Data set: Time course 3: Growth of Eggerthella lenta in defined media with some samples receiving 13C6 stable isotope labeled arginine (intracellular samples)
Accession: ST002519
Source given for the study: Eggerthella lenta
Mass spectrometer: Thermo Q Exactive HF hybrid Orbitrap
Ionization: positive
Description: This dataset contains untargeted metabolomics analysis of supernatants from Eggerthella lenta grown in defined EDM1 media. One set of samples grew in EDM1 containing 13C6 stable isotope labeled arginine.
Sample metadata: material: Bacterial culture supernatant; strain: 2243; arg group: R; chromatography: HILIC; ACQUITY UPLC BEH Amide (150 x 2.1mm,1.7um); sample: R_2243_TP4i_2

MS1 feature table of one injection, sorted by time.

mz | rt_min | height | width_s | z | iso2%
98.0137 | 1.54 | 5.4e4 | 10 | - | -
84.0445 | 1.55 | 7.4e4 | 21 | - | -
144.9758 | 1.55 | 1.8e5 | 16 | - | -
303.2727 | 1.55 | 1.2e5 | 14 | - | -
357.3479 | 1.55 | 1.1e5 | 21 | - | -
180.1385 | 1.55 | 9.2e4 | 3 | - | -
183.0007 | 1.55 | 8.0e4 | 9 | - | -
218.1538 | 1.55 | 7.9e4 | 22 | - | -
228.2320 | 1.55 | 6.3e4 | 15 | - | -
355.8768 | 1.55 | 5.3e4 | 5 | - | -
404.8164 | 1.55 | 5.2e4 | 6 | - | -
214.2059 | 1.55 | 5.1e4 | 3 | - | -
164.1072 | 1.55 | 4.8e4 | 5 | - | -
214.1090 | 1.56 | 3.6e5 | 11 | - | -
141.9523 | 1.56 | 3.1e5 | 9 | - | -
214.0671 | 1.56 | 3.0e5 | 4 | - | -
214.1321 | 1.56 | 7.3e4 | 4 | - | -
214.1474 | 1.57 | 3.4e5 | 10 | - | -
198.1769 | 1.57 | 2.6e5 | 8 | - | -
183.9853 | 1.57 | 2.1e5 | 10 | - | -
177.9802 | 1.57 | 7.5e4 | 7 | - | -
130.0501 | 1.57 | 7.4e4 | 15 | - | -
213.9751 | 1.57 | 7.2e4 | 10 | - | -
247.8648 | 1.57 | 4.6e4 | 7 | - | -
155.1181 | 1.57 | 4.6e4 | 4 | - | -
127.9754 | 1.57 | 4.3e4 | 7 | - | -
99.0137 | 1.58 | 1.2e5 | 3 | - | -
113.0711 | 1.58 | 6.0e4 | 15 | - | -
196.2195 | 1.59 | 7.5e4 | 11 | - | -
170.1177 | 1.60 | 6.7e5 | 3 | 1 | -
188.1286 | 1.60 | 3.1e5 | 3 | - | -
179.0643 | 1.60 | 4.3e4 | 7 | - | -
136.1123 | 1.61 | 6.4e5 | 4 | - | -
79.0213 | 1.61 | 3.8e5 | 5 | - | -
89.5069 | 1.61 | 2.4e5 | 16 | - | -
198.1495 | 1.61 | 2.1e5 | 11 | - | -
209.9460 | 1.61 | 7.4e4 | 30 | - | -
75.0936 | 1.61 | 7.3e4 | 25 | - | -
233.1866 | 1.61 | 6.1e4 | 2 | - | -
183.9622 | 1.61 | 4.8e4 | 7 | - | -
100.9321 | 1.62 | 3.6e5 | 13 | - | -
182.9761 | 1.62 | 2.4e5 | 37 | - | -
214.1509 | 1.62 | 2.1e5 | 2 | - | -
330.2466 | 1.62 | 1.0e5 | 6 | - | -
494.8124 | 1.62 | 4.6e4 | 9 | - | -
98.5140 | 1.62 | 4.3e4 | 3 | - | -
214.0572 | 1.63 | 1.6e5 | 8 | - | -
197.1686 | 1.63 | 9.1e4 | 4 | - | -
206.1395 | 1.63 | 6.9e4 | 9 | - | -
133.9271 | 1.63 | 6.3e4 | 36 | - | -
89.1074 | 1.63 | 5.3e4 | 9 | - | -
212.1494 | 1.64 | 3.3e5 | 7 | - | -
214.2042 | 1.64 | 5.1e4 | 2 | - | -
394.7936 | 1.64 | 4.8e4 | 16 | - | -
128.9631 | 1.64 | 3.9e4 | 5 | - | -
388.3425 | 1.64 | 6.9e4 | 5 | - | -
80.0496 | 1.64 | 5.3e4 | 7 | - | -
144.9932 | 1.64 | 5.0e4 | 6 | - | -
88.9685 | 1.64 | 4.8e4 | 5 | - | -
264.2445 | 1.64 | 4.4e4 | 5 | - | -
240.1813 | 1.65 | 2.2e5 | 7 | - | -
133.0861 | 1.65 | 1.5e5 | 6 | - | -
144.9769 | 1.65 | 1.4e5 | 12 | - | -
197.1685 | 1.65 | 9.0e4 | 3 | - | -
140.9669 | 1.65 | 8.5e4 | 8 | - | -
183.0320 | 1.65 | 8.2e4 | 36 | - | -
196.2213 | 1.65 | 7.3e4 | 4 | - | -
347.9467 | 1.65 | 7.1e4 | 5 | - | -
177.1123 | 1.65 | 5.9e4 | 5 | - | -
206.9951 | 1.66 | 4.2e5 | 5 | - | -
89.0598 | 1.66 | 2.3e5 | 8 | - | -
214.1224 | 1.66 | 1.1e5 | 4 | - | -
99.0137 | 1.66 | 8.8e4 | 9 | - | -
152.0709 | 1.66 | 8.2e4 | 10 | - | -
93.0739 | 1.66 | 7.9e4 | 40 | - | -
110.0602 | 1.66 | 7.7e4 | 16 | - | -
106.0500 | 1.66 | 6.8e4 | 15 | - | -
185.1007 | 1.66 | 6.5e4 | 8 | - | -
208.1700 | 1.66 | 4.7e4 | 21 | - | -
146.9875 | 1.68 | 8.3e4 | 11 | - | -
108.5176 | 1.68 | 7.1e4 | 32 | - | -
99.0999 | 1.68 | 5.7e4 | 20 | - | -
160.1334 | 1.68 | 4.7e4 | 11 | - | -
155.1180 | 1.68 | 4.4e4 | 12 | - | -
438.3793 | 1.68 | 3.9e4 | 15 | - | -
168.1234 | 1.69 | 4.3e5 | 6 | - | -
196.1557 | 1.69 | 2.0e5 | 7 | - | -
144.9888 | 1.69 | 1.7e5 | 41 | - | -
333.3197 | 1.69 | 1.5e5 | 13 | - | -
200.1280 | 1.69 | 1.3e5 | 7 | - | -
182.9404 | 1.69 | 9.4e4 | 15 | - | -
198.1958 | 1.69 | 9.3e4 | 8 | - | -
173.0788 | 1.69 | 8.5e4 | 5 | - | -
97.9726 | 1.69 | 6.1e4 | 10 | - | -
125.0905 | 1.69 | 4.8e4 | 6 | - | -
145.1701 | 1.69 | 4.7e4 | 19 | - | -
214.0302 | 1.70 | 2.9e5 | 6 | - | -
139.9989 | 1.70 | 1.9e5 | 24 | - | -
124.0759 | 1.70 | 1.2e5 | 7 | - | -
141.9279 | 1.70 | 9.8e4 | 16 | - | -
214.2116 | 1.70 | 4.8e4 | 8 | - | -
214.1444 | 1.71 | 2.8e5 | 4 | - | -
302.2150 | 1.71 | 5.0e4 | 6 | - | -
123.0555 | 1.72 | 5.4e5 | 5 | - | -
256.1759 | 1.72 | 5.0e5 | 9 | 1 | -
316.3213 | 1.72 | 1.1e5 | 29 | - | -
197.1684 | 1.72 | 8.5e4 | 6 | - | -
228.0083 | 1.72 | 7.7e4 | 31 | - | -
355.8769 | 1.72 | 5.4e4 | 5 | - | -
219.0484 | 1.72 | 4.3e4 | 10 | - | -
332.3163 | 1.73 | 6.0e5 | 23 | - | -
198.1770 | 1.73 | 2.8e5 | 11 | - | -
284.3317 | 1.73 | 2.7e5 | 3 | - | -
226.0124 | 1.73 | 1.4e5 | 32 | - | -
248.8630 | 1.73 | 9.5e4 | 29 | - | -
217.0980 | 1.73 | 7.7e4 | 4 | - | -
183.0010 | 1.73 | 7.3e4 | 15 | - | -
214.1309 | 1.73 | 6.4e4 | 3 | - | -
90.5071 | 1.73 | 5.9e4 | 11 | - | -
213.9741 | 1.73 | 5.6e4 | 29 | - | -
119.9753 | 1.73 | 5.2e4 | 11 | - | -
182.9778 | 1.74 | 2.7e5 | 25 | - | -
196.1616 | 1.74 | 2.6e5 | 5 | - | -
214.0567 | 1.74 | 9.0e4 | 10 | - | -
158.1655 | 1.74 | 7.8e4 | 38 | - | -
196.1198 | 1.74 | 7.2e4 | 23 | - | -
337.1216 | 1.74 | 3.8e4 | 7 | - | -
214.1123 | 1.74 | 2.5e5 | 9 | - | -
214.0604 | 1.74 | 1.4e5 | 9 | - | -
214.1260 | 1.74 | 7.2e4 | 5 | - | -
213.9687 | 1.74 | 4.6e4 | 4 | - | -
128.9632 | 1.74 | 4.5e4 | 5 | - | -
156.1022 | 1.75 | 1.9e5 | 4 | - | -
200.2373 | 1.75 | 1.1e5 | 24 | - | -
174.1130 | 1.75 | 1.0e5 | 5 | - | -
198.1961 | 1.75 | 1.0e5 | 8 | - | -
214.1192 | 1.75 | 1.0e5 | 6 | - | -
99.0136 | 1.75 | 6.2e4 | 5 | - | -
283.1754 | 1.76 | 1.7e5 | 7 | - | -
115.9643 | 1.76 | 1.6e5 | 22 | - | -
354.9324 | 1.76 | 1.5e5 | 36 | - | -
146.0602 | 1.76 | 1.4e5 | 6 | - | -
184.9894 | 1.76 | 1.3e5 | 7 | - | -
146.9875 | 1.76 | 7.4e4 | 21 | - | -
187.9812 | 1.76 | 6.8e4 | 11 | - | -
140.9668 | 1.76 | 6.8e4 | 9 | - | -
93.0449 | 1.76 | 6.2e4 | 2 | - | -
179.0643 | 1.76 | 5.6e4 | 6 | - | -
390.7976 | 1.76 | 5.2e4 | 7 | - | -
80.0496 | 1.76 | 5.1e4 | 4 | - | -
168.9199 | 1.76 | 4.5e4 | 3 | - | -
201.9764 | 1.77 | 5.1e4 | 9 | - | -
159.0268 | 1.77 | 5.0e4 | 10 | - | -
118.0677 | 1.77 | 4.7e4 | 5 | - | -
214.0337 | 1.79 | 3.7e5 | 12 | 1 | -
177.9801 | 1.79 | 4.4e4 | 17 | - | -
117.1105 | 1.79 | 4.0e4 | 7 | - | -
136.0218 | 1.80 | 5.5e4 | 25 | - | -
217.0979 | 1.80 | 5.1e4 | 2 | - | -
145.1054 | 1.80 | 4.6e4 | 29 | - | -
99.0139 | 1.81 | 8.0e4 | 6 | - | -
98.0137 | 1.81 | 5.5e4 | 11 | - | -
144.9931 | 1.82 | 4.2e4 | 5 | - | -
221.0113 | 1.83 | 6.6e4 | 5 | - | -
298.1343 | 1.83 | 5.4e4 | 3 | - | -
337.1216 | 1.83 | 4.9e4 | 8 | - | -
344.2283 | 1.84 | 4.4e5 | 12 | - | -
198.1959 | 1.84 | 8.8e4 | 7 | - | -
350.9100 | 1.84 | 8.0e4 | 4 | - | -
182.9689 | 1.84 | 7.4e4 | 8 | - | -
250.9855 | 1.84 | 6.8e4 | 4 | - | -
228.2323 | 1.84 | 6.8e4 | 12 | - | -
217.0979 | 1.84 | 6.6e4 | 6 | - | -
71.0493 | 1.84 | 6.5e4 | 9 | - | -
214.1344 | 1.84 | 6.1e4 | 7 | - | -
277.8605 | 1.84 | 5.8e4 | 22 | - | -
99.0555 | 1.85 | 4.3e4 | 10 | - | -
214.0356 | 1.86 | 2.1e5 | 10 | - | -
141.9698 | 1.86 | 7.7e4 | 11 | - | -
141.9289 | 1.86 | 7.6e4 | 13 | - | -
77.9989 | 1.86 | 5.0e4 | 12 | - | -
246.0063 | 1.86 | 4.7e4 | 4 | - | -
388.2548 | 1.87 | 2.2e5 | 5 | 1 | -
89.1074 | 1.88 | 5.3e4 | 11 | - | -
233.1218 | 1.88 | 5.0e4 | 12 | - | -
357.8237 | 1.88 | 4.9e4 | 10 | - | -
114.9353 | 1.88 | 4.8e4 | 23 | - | -
314.0145 | 1.89 | 4.1e4 | 2 | - | -
100.9321 | 1.90 | 3.5e5 | 68 | - | -
214.1486 | 1.90 | 3.2e5 | 19 | - | -
139.9989 | 1.90 | 1.3e5 | 31 | - | -
214.1190 | 1.90 | 9.8e4 | 5 | - | -
183.0296 | 1.90 | 8.0e4 | 18 | - | -
196.2211 | 1.90 | 7.6e4 | 18 | - | -
97.9652 | 1.90 | 7.4e4 | 13 | - | -
182.9694 | 1.90 | 7.1e4 | 8 | - | -
117.0741 | 1.90 | 5.6e4 | 33 | - | -
110.5219 | 1.90 | 5.3e4 | 8 | - | -
223.0544 | 1.90 | 4.6e4 | 10 | - | -
355.9335 | 1.90 | 4.0e4 | 5 | - | -
246.1523 | 1.90 | 3.4e5 | 11 | 1 | -
329.3168 | 1.90 | 2.3e5 | 31 | 1 | -
107.0731 | 1.90 | 1.2e5 | 4 | - | -
299.3061 | 1.90 | 6.3e4 | 16 | - | -
232.1135 | 1.90 | 5.4e4 | 9 | - | -
394.3529 | 1.90 | 5.3e4 | 16 | - | -
145.0146 | 1.90 | 5.1e4 | 37 | - | -
106.0653 | 1.90 | 5.0e4 | 4 | - | -
121.7185 | 1.90 | 4.8e4 | 4 | - | -
432.2810 | 1.91 | 1.4e5 | 6 | - | -
121.0887 | 1.91 | 1.4e5 | 3 | - | -
226.0124 | 1.91 | 1.2e5 | 14 | - | -
213.2081 | 1.91 | 1.0e5 | 16 | - | -
208.1543 | 1.91 | 7.6e4 | 15 | - | -
228.2322 | 1.91 | 6.1e4 | 24 | - | -
363.7900 | 1.91 | 5.5e4 | 10 | - | -
106.0501 | 1.91 | 4.8e4 | 12 | - | -
119.0715 | 1.91 | 4.0e4 | 10 | - | -
198.1769 | 1.92 | 2.6e5 | 7 | - | -
141.9537 | 1.92 | 2.5e5 | 7 | - | -
215.1055 | 1.92 | 1.1e5 | 2 | - | -
200.0747 | 1.92 | 7.3e4 | 10 | - | -
355.8769 | 1.92 | 5.6e4 | 9 | - | -
98.0137 | 1.92 | 4.9e4 | 9 | - | -
290.9130 | 1.92 | 4.2e4 | 7 | - | -
214.1124 | 1.93 | 2.1e5 | 7 | - | -
178.0356 | 1.93 | 5.1e4 | 5 | - | -
437.7963 | 1.93 | 4.6e4 | 5 | - | -
281.2954 | 1.95 | 7.2e4 | 2 | - | -
398.3999 | 1.95 | 4.0e4 | 3 | - | -
230.2479 | 1.96 | 2.8e5 | 3 | - | -
140.9668 | 1.96 | 8.6e4 | 4 | - | -
99.0555 | 1.96 | 3.9e4 | 3 | - | -
180.1020 | 1.96 | 1.8e5 | 5 | - | -
218.0913 | 1.96 | 5.1e4 | 6 | - | -
198.1770 | 1.97 | 2.7e5 | 13 | - | -
227.1755 | 1.97 | 2.3e5 | 9 | - | -
476.3071 | 1.97 | 6.5e4 | 6 | - | -
208.1699 | 1.97 | 6.1e4 | 48 | - | -
84.0445 | 1.97 | 5.5e4 | 9 | - | -
99.9692 | 1.98 | 7.8e4 | 9 | - | -
233.1220 | 1.98 | 6.0e4 | 20 | - | -
330.3006 | 2.01 | 1.3e5 | 3 | - | -
197.1681 | 2.01 | 9.9e4 | 17 | - | -
184.1336 | 2.01 | 7.3e4 | 10 | - | -
214.0605 | 2.01 | 6.3e4 | 7 | - | -
217.0979 | 2.01 | 5.8e4 | 7 | - | -
183.9622 | 2.01 | 5.3e4 | 5 | - | -
159.1494 | 2.01 | 5.0e4 | 33 | - | -
144.9719 | 2.01 | 4.7e4 | 10 | - | -
182.0221 | 2.01 | 4.0e4 | 3 | - | -
198.1957 | 2.02 | 7.8e4 | 11 | - | -
161.9735 | 2.02 | 3.9e4 | 12 | - | -
215.1046 | 2.03 | 9.4e4 | 5 | - | -
196.1524 | 2.03 | 7.0e4 | 18 | - | -
214.0706 | 2.04 | 2.7e5 | 13 | - | -
169.9775 | 2.04 | 1.3e5 | 10 | - | -
342.3372 | 2.04 | 1.3e5 | 2 | - | -
242.0112 | 2.04 | 6.7e4 | 2 | - | -
343.2122 | 2.04 | 4.4e4 | 12 | - | -
146.0966 | 2.04 | 4.0e4 | 9 | - | -
115.9642 | 2.05 | 1.2e5 | 12 | - | -
363.7901 | 2.05 | 9.2e4 | 12 | - | -
214.1275 | 2.05 | 6.5e4 | 5 | - | -
196.1177 | 2.05 | 6.2e4 | 3 | - | -
206.0669 | 2.05 | 5.4e4 | 7 | - | -
520.3332 | 2.05 | 5.2e4 | 3 | - | -
110.0602 | 2.05 | 4.9e4 | 32 | - | -
214.0332 | 2.06 | 3.0e5 | 14 | - | -
214.0298 | 2.07 | 2.7e5 | 3 | - | -
214.0639 | 2.07 | 1.3e5 | 26 | - | -
217.0981 | 2.07 | 6.5e4 | 10 | - | -
157.9522 | 2.07 | 5.7e4 | 5 | - | -
296.1355 | 2.07 | 4.4e4 | 5 | - | -
214.1469 | 2.08 | 3.0e5 | 7 | - | -
404.8168 | 2.08 | 1.5e5 | 9 | - | -
220.0644 | 2.08 | 1.3e5 | 6 | - | -
99.0137 | 2.08 | 6.6e4 | 5 | - | -
298.9163 | 2.08 | 6.6e4 | 7 | - | -
77.9989 | 2.08 | 5.9e4 | 9 | - | -
232.1372 | 2.08 | 4.8e4 | 7 | - | -
119.0715 | 2.08 | 4.0e4 | 43 | - | -
130.9666 | 2.09 | 3.9e5 | 8 | - | -
176.9597 | 2.09 | 3.5e5 | 6 | - | -
197.9801 | 2.09 | 3.0e5 | 6 | - | -
316.9030 | 2.09 | 2.7e5 | 5 | - | -
160.0429 | 2.09 | 2.3e5 | 6 | - | -
258.8861 | 2.09 | 2.1e5 | 8 | - | -
203.9711 | 2.09 | 2.1e5 | 6 | - | -
276.8972 | 2.09 | 2.0e5 | 8 | - | -
241.0026 | 2.09 | 1.9e5 | 7 | - | -
297.9176 | 2.09 | 1.5e5 | 8 | - | -
275.8766 | 2.09 | 1.3e5 | 6 | - | -
198.9788 | 2.09 | 1.3e5 | 6 | - | -
215.1047 | 2.09 | 9.6e4 | 7 | - | -
198.1958 | 2.09 | 9.1e4 | 6 | - | -
153.9827 | 2.09 | 8.6e4 | 6 | - | -
156.9537 | 2.09 | 8.5e4 | 7 | - | -
204.1053 | 2.09 | 7.6e4 | 14 | - | -
302.3054 | 2.09 | 7.1e4 | 3 | - | -
140.9666 | 2.09 | 5.9e4 | 7 | - | -
110.5219 | 2.09 | 5.1e4 | 13 | - | -
103.1312 | 2.09 | 4.5e4 | 20 | - | -
314.3059 | 2.10 | 1.2e5 | 3 | - | -
164.1072 | 2.10 | 4.3e4 | 24 | - | -
237.2325 | 2.10 | 4.0e4 | 13 | - | -
213.9687 | 2.10 | 3.9e4 | 8 | - | -
302.2695 | 2.12 | 2.9e5 | 6 | 1 | -
214.0358 | 2.12 | 1.7e5 | 5 | - | -
140.9669 | 2.12 | 5.5e4 | 7 | - | -
306.2913 | 2.12 | 4.7e4 | 13 | - | -
137.1076 | 2.12 | 3.9e4 | 4 | - | -
197.1685 | 2.13 | 8.6e4 | 9 | - | -
196.2197 | 2.13 | 6.5e4 | 12 | - | -
226.1445 | 2.13 | 5.0e4 | 4 | - | -
134.0813 | 2.15 | 1.0e5 | 5 | - | -
394.3528 | 2.15 | 5.0e4 | 13 | - | -
438.3795 | 2.15 | 4.8e4 | 14 | - | -
88.9685 | 2.15 | 4.2e4 | 12 | - | -
146.0273 | 2.15 | 3.9e4 | 20 | - | -
305.2885 | 2.15 | 4.9e5 | 13 | - | -
61.0399 | 2.15 | 4.6e5 | 71 | - | -
196.1805 | 2.15 | 2.3e5 | 61 | - | -
214.1443 | 2.15 | 2.1e5 | 5 | - | -
218.1538 | 2.15 | 7.4e4 | 82 | - | -
105.0700 | 2.15 | 5.3e4 | 4 | - | -
106.0864 | 2.15 | 5.1e4 | 4 | - | -
106.0499 | 2.15 | 4.2e4 | 8 | - | -
183.9622 | 2.15 | 4.1e4 | 3 | - | -
71.9722 | 2.15 | 4.0e4 | 22 | - | -
210.1849 | 2.15 | 4.0e4 | 18 | - | -
114.9353 | 2.15 | 3.9e4 | 9 | - | -
127.0868 | 2.15 | 3.9e4 | 4 | - | -
274.2744 | 2.16 | 2.8e5 | 4 | - | -
197.1681 | 2.16 | 1.0e5 | 8 | - | -
369.3844 | 2.16 | 1.0e5 | 2 | - | -
402.3583 | 2.16 | 6.2e4 | 8 | - | -
136.0218 | 2.16 | 6.1e4 | 28 | - | -
348.3112 | 2.16 | 5.8e4 | 21 | - | -
133.9271 | 2.16 | 5.7e4 | 12 | - | -
90.5071 | 2.16 | 3.9e4 | 4 | - | -
214.1090 | 2.17 | 3.3e5 | 7 | - | -
113.0711 | 2.17 | 1.4e5 | 7 | - | -
286.2744 | 2.17 | 1.3e5 | 6 | - | -
196.1191 | 2.17 | 7.6e4 | 15 | - | -
214.1382 | 2.17 | 5.7e4 | 5 | - | -
223.0545 | 2.17 | 5.2e4 | 11 | - | -
196.1616 | 2.20 | 2.1e5 | 8 | - | -
331.9163 | 2.20 | 6.1e4 | 18 | - | -
182.9676 | 2.20 | 5.3e4 | 6 | - | -
214.0605 | 2.21 | 9.3e4 | 5 | - | -
214.1226 | 2.21 | 8.5e4 | 6 | - | -
182.9400 | 2.21 | 7.3e4 | 13 | - | -
214.2118 | 2.21 | 4.9e4 | 6 | - | -
143.1262 | 2.21 | 4.2e4 | 5 | - | -
308.9995 | 2.21 | 3.9e4 | 4 | - | -
156.1385 | 2.21 | 3.9e4 | 5 | - | -
214.9718 | 2.22 | 1.5e5 | 15 | - | -
213.2135 | 2.22 | 1.3e5 | 14 | - | -
97.9650 | 2.22 | 5.6e4 | 10 | - | -
302.9164 | 2.22 | 4.7e4 | 7 | - | -
152.1072 | 2.23 | 5.8e4 | 11 | - | -
214.1306 | 2.24 | 7.0e4 | 13 | - | -
161.9737 | 2.24 | 4.1e4 | 10 | - | -
214.1487 | 2.25 | 3.1e5 | 13 | - | -
198.1770 | 2.25 | 3.0e5 | 7 | - | -
214.0292 | 2.25 | 2.1e5 | 2 | - | -
316.3213 | 2.25 | 1.6e5 | 4 | - | -
124.0759 | 2.25 | 1.2e5 | 8 | - | -
196.1553 | 2.25 | 9.0e4 | 16 | - | -
103.0867 | 2.25 | 8.6e4 | 59 | - | -
141.9895 | 2.25 | 8.0e4 | 27 | - | -
196.2211 | 2.25 | 7.3e4 | 13 | - | -
217.0981 | 2.25 | 6.9e4 | 10 | - | -
239.1496 | 2.25 | 6.0e4 | 19 | - | -
219.0484 | 2.25 | 5.7e4 | 19 | - | -
119.9753 | 2.25 | 4.5e4 | 31 | - | -
184.5399 | 2.25 | 4.1e4 | 10 | - | -
227.2197 | 2.25 | 4.0e4 | 6 | - | -
268.1396 | 2.25 | 3.9e4 | 5 | - | -
214.0707 | 2.26 | 4.0e5 | 5 | - | -
196.1593 | 2.26 | 2.3e5 | 107 | - | -
166.0978 | 2.26 | 1.4e5 | 233 | - | -
144.9757 | 2.26 | 1.2e5 | 20 | - | -
140.9668 | 2.26 | 6.2e4 | 8 | - | -
154.1229 | 2.26 | 6.1e4 | 14 | - | -
228.0083 | 2.26 | 5.2e4 | 32 | - | -
111.0555 | 2.26 | 4.3e4 | 36 | - | -
166.1231 | 2.26 | 3.9e4 | 7 | - | -
115.9643 | 2.27 | 1.1e5 | 24 | - | -
197.1685 | 2.27 | 1.0e5 | 7 | - | -
407.8240 | 2.27 | 6.6e4 | 11 | - | -
258.2430 | 2.27 | 5.3e4 | 2 | - | -
144.9627 | 2.27 | 4.9e4 | 16 | - | -
271.2746 | 2.27 | 4.1e4 | 3 | - | -
464.7234 | 2.28 | 5.1e4 | 22 | - | -
182.0222 | 2.28 | 4.4e4 | 8 | - | -
196.1561 | 2.29 | 8.1e4 | 4 | - | -
214.0673 | 2.30 | 2.1e5 | 4 | - | -
196.1802 | 2.30 | 2.1e5 | 9 | - | -
